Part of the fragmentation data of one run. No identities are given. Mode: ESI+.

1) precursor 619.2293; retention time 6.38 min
  [101.0991, 30.5]
  [156.9484, 26.3]
  [168.9380, 37.3]
  [186.9374, 34.8]
  [187.9401, 33.0]
  [198.9731, 41.5]
  [236.7419, 39.0]
  [240.9594, 55.1]
  [242.9536, 48.3]
  [243.9836, 33.0]
  [281.2946, 28.0]
  [290.0743, 26.3]
  [336.9240, 30.5]
  [345.2419, 37.3]
  [365.1920, 27.1]
  [385.1593, 24.6]
  [403.2044, 23.7]
  [408.0305, 39.0]
  [409.1476, 87.3]
  [410.1398, 39.8]
  [410.9908, 25.4]
  [411.1360, 28.0]
  [453.1044, 31.3]
  [465.2761, 32.2]
  [537.3890, 47.4]
  [538.3916, 38.1]
  [577.3357, 100.0]
  [579.3613, 36.4]
  [580.3582, 27.1]
  [581.2455, 32.2]
  [581.3367, 28.8]
  [596.4197, 42.4]
  [597.2316, 23.7]
  [601.5977, 33.9]
  [606.1559, 33.0]
  [616.7018, 46.6]

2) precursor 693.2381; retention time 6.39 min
  [144.9494, 52.9]
  [158.9645, 55.9]
  [174.0776, 58.8]
  [217.1057, 48.5]
  [258.2089, 39.7]
  [297.0031, 67.7]
  [309.2798, 63.2]
  [311.3007, 82.3]
  [369.1162, 36.8]
  [370.9155, 38.2]
  [371.1546, 85.3]
  [391.1743, 48.5]
  [415.2423, 41.2]
  [428.0623, 32.3]
  [466.0448, 45.6]
  [496.0608, 47.1]
  [510.5405, 29.4]
  [515.7206, 63.2]
  [537.3834, 100.0]
  [545.0389, 58.8]
  [561.0033, 27.9]
  [578.3127, 57.3]
  [585.3024, 33.8]
  [593.9240, 47.1]
  [597.3435, 39.7]
  [614.3370, 47.1]
  [617.0927, 47.1]
  [625.4118, 80.9]
  [629.9443, 63.2]
  [648.9883, 78.0]
  [663.6112, 36.8]
  [669.6337, 64.7]
  [685.1267, 29.4]
  [690.4298, 57.3]
  [691.3610, 38.2]
  [691.4081, 35.3]

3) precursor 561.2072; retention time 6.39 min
  [182.8969, 40.0]
  [216.0983, 38.9]
  [227.1371, 67.8]
  [254.8747, 40.0]
  [274.9124, 37.8]
  [275.0907, 46.7]
  [290.1322, 35.6]
  [319.0871, 45.5]
  [326.2011, 57.8]
  [334.8707, 23.3]
  [349.1845, 45.5]
  [356.0049, 43.3]
  [363.8320, 25.6]
  [371.1574, 47.8]
  [381.2403, 33.3]
  [390.8678, 37.8]
  [393.2204, 100.0]
  [397.9977, 31.1]
  [402.2144, 41.1]
  [403.8685, 34.5]
  [422.7591, 64.5]
  [461.7543, 40.0]
  [475.0858, 35.6]
  [483.3595, 33.3]
  [487.3100, 37.8]
  [489.2803, 34.5]
  [510.9503, 37.8]
  [516.6934, 37.8]
  [519.0939, 65.6]
  [535.7585, 44.4]
  [537.9074, 33.3]
  [540.8148, 25.6]
  [556.2434, 28.9]
  [559.1339, 42.2]
  [559.2986, 52.2]
  [559.4116, 38.9]

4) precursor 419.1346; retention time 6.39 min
  [112.0510, 82.2]
  [118.9744, 75.6]
  [147.0031, 64.5]
  [149.0201, 66.7]
  [198.9256, 97.7]
  [199.0857, 88.9]
  [270.3021, 24.4]
  [285.2408, 100.0]
  [285.2643, 95.6]
  [293.1291, 62.2]
  [321.0633, 62.2]
  [347.1457, 88.9]
  [356.7074, 77.8]
  [361.2211, 64.5]
  [397.9071, 75.6]
  [417.3137, 88.9]

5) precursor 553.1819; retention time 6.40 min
  [133.9777, 17.0]
  [155.0696, 14.2]
  [156.9884, 20.6]
  [164.8575, 19.4]
  [188.0658, 15.4]
  [203.0139, 19.4]
  [259.1150, 13.4]
  [287.1465, 13.8]
  [301.1371, 13.0]
  [302.6898, 2.0]
  [313.1704, 18.2]
  [314.7468, 7.9]
  [341.3482, 11.9]
  [342.8723, 10.3]
  [354.8754, 10.7]
  [371.1638, 15.8]
  [380.7236, 13.4]
  [383.2598, 7.1]
  [401.1653, 12.3]
  [411.1974, 17.4]
  [411.3423, 5.9]
  [437.1699, 11.5]
  [457.1512, 16.6]
  [468.8983, 13.4]
  [470.3518, 2.0]
  [473.3356, 14.6]
  [501.2345, 13.8]
  [510.5365, 19.0]
  [547.8635, 7.9]
  [548.5253, 15.8]
  [551.2228, 19.8]
  [551.3527, 100.0]

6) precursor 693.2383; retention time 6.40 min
  [135.0927, 43.5]
  [154.1313, 51.9]
  [181.0337, 42.6]
  [230.9292, 36.1]
  [234.9869, 42.6]
  [237.9379, 42.6]
  [301.1371, 41.7]
  [311.9249, 31.5]
  [324.9156, 24.1]
  [343.1192, 19.5]
  [345.2349, 28.7]
  [354.9279, 34.3]
  [371.1609, 100.0]
  [427.1327, 26.9]
  [434.7762, 24.1]
  [439.3031, 21.3]
  [450.3173, 38.0]
  [507.2545, 37.0]
  [534.2209, 30.6]
  [537.3766, 36.1]
  [538.4060, 32.4]
  [564.0816, 30.6]
  [573.0795, 29.6]
  [580.3828, 26.9]
  [595.1329, 24.1]
  [619.3152, 24.1]
  [622.9412, 42.6]
  [623.2293, 26.9]
  [634.2884, 33.3]
  [638.9535, 41.7]
  [643.6206, 38.0]
  [690.5194, 37.0]
  [691.3459, 22.2]
  [691.4768, 25.0]

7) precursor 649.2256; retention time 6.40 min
  [133.9869, 74.5]
  [158.9697, 72.7]
  [202.9940, 87.2]
  [241.9735, 69.1]
  [243.9310, 56.4]
  [262.9124, 69.1]
  [288.9199, 49.1]
  [292.9085, 65.5]
  [300.1743, 80.0]
  [320.8814, 52.7]
  [371.1652, 72.7]
  [371.2215, 30.9]
  [381.7845, 70.9]
  [403.8685, 52.7]
  [418.2494, 100.0]
  [422.8205, 74.5]
  [429.2949, 58.2]
  [450.3595, 45.5]
  [457.8536, 50.9]
  [481.0344, 83.6]
  [498.2002, 69.1]
  [537.4182, 56.4]
  [539.3948, 38.2]
  [565.1276, 50.9]
  [594.1768, 27.3]
  [597.6020, 29.1]
  [603.4213, 50.9]
  [646.0870, 47.3]
  [647.4639, 65.5]

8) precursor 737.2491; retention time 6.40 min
  [158.9571, 66.1]
  [169.0880, 75.4]
  [205.0377, 69.2]
  [221.1185, 60.0]
  [224.0760, 61.5]
  [226.9542, 67.7]
  [262.9511, 78.5]
  [329.2023, 55.4]
  [330.2576, 35.4]
  [371.1724, 69.2]
  [372.8119, 69.2]
  [375.2484, 49.2]
  [455.3062, 55.4]
  [484.1387, 46.1]
  [497.1302, 64.6]
  [528.1793, 66.1]
  [537.3957, 100.0]
  [538.3876, 96.9]
  [541.9539, 46.1]
  [560.3676, 43.1]
  [561.9895, 32.3]
  [563.6893, 55.4]
  [564.8240, 44.6]
  [577.3325, 61.5]
  [578.7537, 40.0]
  [599.7106, 49.2]
  [605.7058, 38.4]
  [632.9808, 58.4]
  [643.4641, 72.3]
  [673.3219, 35.4]
  [689.4477, 67.7]
  [694.4789, 35.4]
  [701.2402, 49.2]
  [727.4265, 47.7]
  [733.5156, 38.4]
  [735.3926, 70.7]

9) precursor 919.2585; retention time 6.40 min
  [175.9920, 24.0]
  [221.9034, 32.7]
  [249.9420, 32.7]
  [253.0288, 24.0]
  [268.0327, 24.7]
  [289.9661, 32.0]
  [321.9267, 45.3]
  [324.8079, 29.3]
  [341.9258, 32.7]
  [370.2301, 25.3]
  [371.1703, 44.7]
  [374.6857, 27.3]
  [385.1831, 24.0]
  [387.1386, 26.7]
  [396.2810, 28.7]
  [401.2466, 37.3]
  [405.1823, 34.7]
  [407.2112, 25.3]
  [407.3279, 35.3]
  [411.1849, 28.0]
  [469.7650, 24.7]
  [487.2177, 28.7]
  [487.2617, 25.3]
  [537.3914, 100.0]
  [538.3962, 72.0]
  [539.4548, 39.3]
  [565.9619, 28.0]
  [575.3067, 28.7]
  [597.3928, 28.0]
  [677.9639, 40.0]
  [678.9639, 31.3]
  [711.3588, 32.0]
  [789.9945, 69.3]
  [790.9898, 36.0]
  [795.3820, 25.3]
  [816.8659, 26.7]

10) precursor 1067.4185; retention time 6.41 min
  [148.9327, 16.3]
  [158.9772, 21.1]
  [177.1080, 21.9]
  [198.9593, 13.1]
  [226.9512, 17.5]
  [243.9030, 17.5]
  [264.9170, 16.3]
  [281.9361, 19.1]
  [313.1800, 16.3]
  [315.1601, 14.7]
  [329.2529, 14.7]
  [335.1840, 12.4]
  [342.0104, 17.9]
  [358.1448, 14.7]
  [371.1750, 19.1]
  [372.1627, 12.0]
  [421.8512, 13.9]
  [425.2139, 15.5]
  [452.2198, 15.1]
  [502.1930, 12.4]
  [507.1469, 12.7]
  [537.4195, 15.1]
  [547.1045, 15.1]
  [553.3708, 100.0]
  [554.3879, 25.9]
  [554.4986, 12.4]
  [555.3331, 33.5]
  [555.3840, 13.1]
  [637.0992, 14.3]
  [671.0051, 16.7]
  [687.1554, 16.7]
  [719.3221, 23.5]
  [720.0322, 16.3]
  [725.8974, 16.7]
  [818.7156, 15.9]
  [972.9588, 17.1]

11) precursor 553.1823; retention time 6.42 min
  [119.9554, 13.4]
  [128.9484, 11.6]
  [134.0883, 12.3]
  [135.0880, 19.5]
  [155.0716, 4.3]
  [162.9465, 11.9]
  [171.0632, 17.3]
  [205.0180, 8.7]
  [212.0680, 14.8]
  [251.0255, 10.5]
  [251.0571, 13.4]
  [302.9980, 11.6]
  [311.2924, 13.4]
  [313.1822, 22.0]
  [338.8998, 7.9]
  [342.9605, 1.8]
  [376.8345, 13.0]
  [465.2420, 13.7]
  [473.3443, 20.6]
  [474.3398, 9.4]
  [477.2049, 6.1]
  [498.6043, 12.6]
  [530.1161, 14.1]
  [549.9103, 11.2]
  [550.6153, 7.9]
  [551.1758, 11.6]
  [551.3506, 100.0]

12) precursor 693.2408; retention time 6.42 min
  [177.1106, 55.7]
  [181.0801, 74.3]
  [182.0849, 61.4]
  [214.1541, 61.4]
  [230.1072, 44.3]
  [236.9196, 47.1]
  [252.9179, 45.7]
  [311.3029, 52.9]
  [313.1703, 65.7]
  [319.2149, 74.3]
  [320.8777, 55.7]
  [320.9027, 40.0]
  [329.1155, 51.4]
  [342.6989, 40.0]
  [350.2787, 47.1]
  [358.1371, 55.7]
  [368.7074, 40.0]
  [371.1621, 97.2]
  [381.1119, 75.7]
  [390.3130, 50.0]
  [399.8268, 40.0]
  [407.3636, 54.3]
  [413.2739, 41.4]
  [437.2155, 41.4]
  [450.0891, 61.4]
  [477.3397, 42.8]
  [518.0015, 44.3]
  [523.4651, 78.6]
  [537.3974, 100.0]
  [557.3844, 67.1]
  [596.0993, 47.1]
  [605.4019, 41.4]
  [629.3405, 55.7]
  [649.2321, 48.6]
  [658.9440, 52.9]
  [691.5602, 54.3]

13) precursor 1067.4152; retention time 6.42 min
  [158.9596, 18.3]
  [301.2026, 19.3]
  [313.1816, 33.0]
  [313.2091, 24.4]
  [314.1926, 24.4]
  [315.1811, 36.0]
  [316.1146, 18.8]
  [318.8488, 22.3]
  [340.1614, 19.3]
  [353.0555, 25.4]
  [372.1620, 40.1]
  [388.8477, 16.7]
  [407.1387, 13.7]
  [407.2070, 18.8]
  [428.0997, 22.3]
  [483.2149, 18.3]
  [537.3797, 13.7]
  [537.4101, 19.8]
  [538.3935, 31.5]
  [553.3699, 100.0]
  [553.4631, 16.7]
  [554.3655, 48.2]
  [555.3770, 17.8]
  [556.3605, 16.2]
  [556.8723, 13.7]
  [557.3750, 14.7]
  [612.7402, 16.7]
  [641.9653, 17.3]
  [661.2962, 25.9]
  [721.2929, 17.3]
  [766.9907, 14.7]
  [770.9976, 15.2]
  [778.3096, 14.7]
  [793.9622, 14.2]
  [802.0020, 14.7]
  [917.9843, 17.3]

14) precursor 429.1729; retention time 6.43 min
  [194.1877, 46.7]
  [228.2422, 41.3]
  [244.1175, 25.3]
  [247.1932, 38.7]
  [252.9971, 46.7]
  [261.1275, 36.0]
  [262.1384, 45.3]
  [264.0139, 37.3]
  [270.1744, 62.7]
  [283.0935, 45.3]
  [286.2534, 82.7]
  [305.7410, 54.7]
  [311.2963, 92.0]
  [312.3058, 60.0]
  [313.1281, 48.0]
  [324.3237, 81.3]
  [327.3775, 52.0]
  [330.8365, 38.7]
  [340.2128, 45.3]
  [341.2231, 53.3]
  [341.8704, 57.3]
  [344.3874, 22.7]
  [357.1698, 38.7]
  [371.1611, 100.0]
  [371.1880, 49.3]
  [372.1763, 36.0]
  [385.1869, 93.3]
  [386.1640, 40.0]
  [410.4183, 36.0]
  [417.9196, 22.7]
  [418.0823, 16.0]
  [424.1515, 20.0]
  [427.4822, 32.0]

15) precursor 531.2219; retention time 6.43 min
  [105.0008, 86.2]
  [109.0544, 93.1]
  [143.0139, 51.7]
  [185.1052, 62.1]
  [235.9037, 58.6]
  [252.0830, 48.3]
  [252.1241, 58.6]
  [284.9584, 62.1]
  [302.1463, 77.6]
  [310.9273, 17.2]
  [313.1245, 24.1]
  [316.2597, 100.0]
  [321.3307, 65.5]
  [327.0355, 77.6]
  [339.1674, 53.4]
  [371.1765, 44.8]
  [375.0709, 46.6]
  [379.1988, 75.9]
  [380.4283, 51.7]
  [389.7832, 39.7]
  [397.1014, 34.5]
  [421.2707, 53.4]
  [484.3531, 56.9]
  [529.3511, 72.4]

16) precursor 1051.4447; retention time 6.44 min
  [371.1517, 1.2]
  [371.1757, 1.6]
  [532.2931, 1.0]
  [536.9905, 1.1]
  [537.3932, 100.0]
  [537.9783, 1.2]
  [538.3965, 33.8]
  [538.4742, 1.4]
  [539.3972, 10.4]
  [539.5797, 1.2]
  [540.3856, 3.2]
  [667.4096, 1.1]

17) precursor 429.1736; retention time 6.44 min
  [105.9281, 33.6]
  [128.9504, 35.3]
  [151.1489, 16.8]
  [154.1952, 35.3]
  [167.0698, 36.1]
  [167.1136, 27.7]
  [209.0237, 23.5]
  [222.1342, 49.6]
  [226.2346, 32.8]
  [261.1285, 50.4]
  [276.8688, 25.2]
  [280.2303, 18.5]
  [311.2919, 100.0]
  [312.3003, 62.2]
  [313.1027, 35.3]
  [325.0080, 37.0]
  [326.2578, 18.5]
  [367.0804, 25.2]
  [371.1579, 22.7]
  [412.0277, 22.7]
  [424.7451, 31.1]
  [425.4098, 32.8]

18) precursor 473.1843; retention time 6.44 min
  [115.9628, 79.3]
  [130.9902, 60.3]
  [171.0029, 74.2]
  [215.9222, 84.5]
  [220.9196, 55.2]
  [256.2071, 46.6]
  [292.2235, 50.0]
  [305.1456, 77.6]
  [330.1772, 51.7]
  [339.1629, 62.1]
  [369.3336, 48.3]
  [381.4174, 55.2]
  [391.2170, 62.1]
  [398.7283, 74.2]
  [403.2078, 100.0]
  [457.3288, 75.9]
  [469.5395, 25.9]
  [471.3741, 43.1]

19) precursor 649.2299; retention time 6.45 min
  [133.9866, 49.0]
  [147.1138, 95.8]
  [147.1307, 36.2]
  [165.9270, 68.1]
  [182.8991, 80.8]
  [226.9626, 83.0]
  [228.8073, 68.1]
  [261.0755, 80.8]
  [275.8530, 57.4]
  [275.8795, 70.2]
  [348.1690, 85.1]
  [359.3954, 59.6]
  [372.8455, 23.4]
  [375.8028, 74.4]
  [421.2326, 85.1]
  [440.7882, 66.0]
  [467.2049, 61.7]
  [473.1344, 10.6]
  [505.1039, 100.0]
  [530.1883, 34.1]
  [538.4092, 70.2]
  [540.7300, 70.2]
  [553.4104, 70.2]
  [562.4222, 21.3]
  [565.1158, 51.1]
  [604.3726, 44.7]
  [639.3997, 78.7]
  [646.5002, 72.4]
  [646.9456, 29.8]
  [647.4520, 46.8]

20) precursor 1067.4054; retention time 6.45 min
  [133.9843, 14.1]
  [251.1700, 13.0]
  [261.7062, 24.4]
  [263.2087, 22.1]
  [301.1743, 13.4]
  [301.2089, 16.4]
  [313.1689, 13.0]
  [339.1556, 12.6]
  [349.4254, 12.6]
  [371.1652, 20.2]
  [372.1535, 16.0]
  [450.4724, 11.8]
  [483.1789, 13.4]
  [487.0803, 18.7]
  [495.2182, 13.0]
  [537.3906, 21.0]
  [549.2139, 14.5]
  [551.3896, 14.1]
  [551.4270, 22.9]
  [552.9517, 14.5]
  [553.3724, 100.0]
  [554.3740, 26.0]
  [554.3881, 28.6]
  [555.3415, 15.6]
  [555.4232, 11.8]
  [558.6384, 14.1]
  [632.4235, 14.1]
  [635.4451, 12.6]
  [744.6978, 13.7]
  [784.9739, 16.0]
  [797.8347, 17.9]
  [887.2847, 12.2]
  [926.4803, 14.5]
  [996.9413, 13.7]
  [999.6704, 13.4]
  [1064.5681, 14.1]

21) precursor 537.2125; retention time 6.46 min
  [142.0407, 58.7]
  [142.9388, 55.6]
  [145.0188, 73.0]
  [172.8690, 55.6]
  [178.0386, 58.7]
  [181.0628, 42.9]
  [201.2450, 55.6]
  [204.0954, 71.4]
  [214.9204, 50.8]
  [235.9981, 69.9]
  [236.0592, 79.4]
  [245.9459, 47.6]
  [247.9256, 63.5]
  [249.2624, 58.7]
  [256.8098, 57.1]
  [258.8166, 55.6]
  [302.0801, 57.1]
  [313.0184, 65.1]
  [333.8802, 58.7]
  [357.1392, 66.7]
  [360.0072, 58.7]
  [363.2507, 69.9]
  [366.0289, 61.9]
  [369.2023, 69.9]
  [370.2026, 41.3]
  [375.1050, 54.0]
  [384.2416, 42.9]
  [385.1589, 49.2]
  [387.1261, 100.0]
  [425.0900, 42.9]
  [469.4535, 68.3]
  [476.2873, 41.3]
  [477.6521, 39.7]
  [522.2492, 44.5]

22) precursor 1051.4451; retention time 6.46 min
  [535.9442, 1.0]
  [537.3934, 100.0]
  [538.3972, 32.4]
  [539.3955, 11.5]
  [540.3879, 2.5]

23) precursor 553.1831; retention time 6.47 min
  [112.1351, 44.6]
  [125.9107, 47.5]
  [135.0971, 62.4]
  [138.1328, 23.8]
  [140.1088, 48.5]
  [148.9081, 4.9]
  [195.0231, 30.7]
  [199.1258, 53.5]
  [223.0207, 45.6]
  [249.0205, 33.7]
  [283.2438, 35.6]
  [296.9548, 4.9]
  [301.0520, 71.3]
  [303.0911, 33.7]
  [313.1830, 53.5]
  [317.2582, 11.9]
  [325.1194, 28.7]
  [327.0746, 34.6]
  [328.0688, 48.5]
  [329.0717, 38.6]
  [329.0970, 41.6]
  [339.1485, 27.7]
  [373.6571, 18.8]
  [375.1898, 35.6]
  [420.9229, 35.6]
  [425.1351, 43.6]
  [467.2009, 39.6]
  [469.1819, 19.8]
  [485.3515, 27.7]
  [551.3530, 100.0]

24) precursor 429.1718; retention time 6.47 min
  [100.9330, 63.4]
  [117.0672, 40.2]
  [142.9364, 34.1]
  [182.9881, 35.3]
  [257.1416, 48.8]
  [258.1095, 35.3]
  [291.8326, 42.7]
  [294.1252, 32.9]
  [311.2905, 100.0]
  [370.1720, 37.8]
  [372.1620, 62.2]
  [382.7955, 13.4]
  [385.9835, 31.7]
  [387.1653, 11.0]
  [391.3787, 14.6]
  [405.1647, 41.4]
  [427.3087, 24.4]

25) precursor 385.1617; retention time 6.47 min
  [235.1367, 33.3]
  [253.0220, 60.0]
  [297.2773, 84.4]
  [307.1028, 31.1]
  [334.2876, 100.0]
  [381.6516, 37.8]
  [383.3292, 86.6]

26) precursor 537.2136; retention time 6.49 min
  [126.8458, 31.0]
  [133.9911, 39.8]
  [145.0138, 33.6]
  [155.0687, 32.7]
  [155.9821, 42.5]
  [162.9740, 41.6]
  [186.0371, 38.1]
  [187.1166, 39.0]
  [187.1518, 33.6]
  [195.8548, 34.5]
  [197.9661, 31.0]
  [210.8779, 40.7]
  [213.0162, 24.8]
  [216.9733, 35.4]
  [218.9861, 43.4]
  [234.9930, 25.7]
  [235.8022, 54.9]
  [262.1731, 31.9]
  [263.9712, 55.8]
  [270.1966, 31.0]
  [297.8846, 36.3]
  [299.8769, 28.3]
  [302.8863, 31.9]
  [322.0544, 30.1]
  [369.2103, 100.0]
  [371.1985, 25.7]
  [385.1585, 27.4]
  [396.7395, 26.6]
  [411.9871, 28.3]
  [419.2214, 28.3]
  [455.2157, 29.2]
  [496.9512, 45.1]
  [531.3939, 36.3]
  [533.6425, 27.4]
  [535.1581, 38.1]
  [535.2963, 28.3]

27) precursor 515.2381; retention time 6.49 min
  [102.9461, 10.3]
  [105.0006, 25.3]
  [115.0228, 34.6]
  [115.0516, 9.6]
  [133.0270, 13.2]
  [133.0875, 9.8]
  [136.8328, 14.0]
  [143.0168, 100.0]
  [144.0220, 12.7]
  [145.0109, 16.5]
  [151.0968, 12.4]
  [177.1101, 12.1]
  [206.8940, 13.2]
  [215.1770, 8.8]
  [262.1216, 11.1]
  [285.3206, 10.1]
  [285.8184, 10.9]
  [287.8611, 10.3]
  [299.0331, 9.8]
  [302.8898, 10.9]
  [303.1496, 11.6]
  [325.1011, 11.4]
  [338.1336, 9.0]
  [351.7021, 8.5]
  [362.2231, 12.1]
  [370.1562, 8.8]
  [385.1077, 12.9]
  [385.1741, 10.6]
  [397.2074, 9.3]
  [451.6599, 10.1]
  [484.2248, 11.1]
  [484.8381, 11.6]
  [511.4572, 9.6]

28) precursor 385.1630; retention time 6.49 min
  [169.0590, 79.6]
  [187.0404, 74.0]
  [234.9988, 100.0]
  [285.0551, 68.5]
  [313.2082, 59.3]
  [339.7165, 83.3]

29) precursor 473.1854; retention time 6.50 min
  [105.0654, 96.5]
  [111.0417, 63.8]
  [135.0229, 75.8]
  [164.9260, 60.3]
  [172.1134, 77.6]
  [180.9394, 89.6]
  [258.8483, 8.6]
  [287.0647, 62.1]
  [297.3422, 72.4]
  [311.2985, 46.5]
  [332.1219, 82.7]
  [338.0092, 62.1]
  [340.1568, 100.0]
  [341.2448, 51.7]
  [343.9481, 50.0]
  [345.2412, 75.8]
  [345.2819, 25.9]
  [348.1911, 43.1]
  [349.1648, 84.4]
  [382.1723, 51.7]
  [385.7485, 58.6]
  [389.2000, 50.0]
  [395.1633, 36.2]
  [399.1057, 44.8]
  [413.3375, 20.7]
  [417.2230, 55.2]
  [418.0771, 55.2]
  [436.2119, 37.9]

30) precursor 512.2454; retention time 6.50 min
  [95.0816, 19.4]
  [104.9988, 16.1]
  [115.0226, 55.0]
  [116.8840, 12.0]
  [133.0298, 10.7]
  [143.0155, 100.0]
  [144.0233, 19.8]
  [144.0711, 7.0]
  [161.0252, 16.1]
  [177.1128, 24.0]
  [191.0245, 14.1]
  [191.8038, 13.6]
  [284.2525, 17.8]
  [306.8270, 17.4]
  [311.3056, 14.5]
  [313.0040, 12.8]
  [313.2998, 9.9]
  [318.9972, 7.4]
  [336.7443, 17.8]
  [354.0462, 14.9]
  [374.1608, 12.4]
  [404.7397, 5.4]
  [405.1322, 10.7]
  [423.0894, 16.5]
  [429.2358, 14.5]
  [467.1143, 17.4]
  [487.3085, 8.3]
  [504.7905, 14.1]
  [509.2856, 12.0]
  [509.6135, 14.1]

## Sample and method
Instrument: maXis
Study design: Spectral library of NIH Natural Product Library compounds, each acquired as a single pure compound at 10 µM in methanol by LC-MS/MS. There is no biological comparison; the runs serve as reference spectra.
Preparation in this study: Compounds diluted from 10 mM DMSO stock to 10 µM in methanol; Kinetex C18 column, 7 min water-acetonitrile gradient with 0.1% formic acid; maXis qTOF, positive ESI, data-dependent MS/MS.
Sample: run type: standard; material: natural product library compound MLS000563041; method: Bruker maXis qTOF, positive ESI, C18 reversed phase LC-MS/MS
Dataset: NIH Natural Products Library
Repository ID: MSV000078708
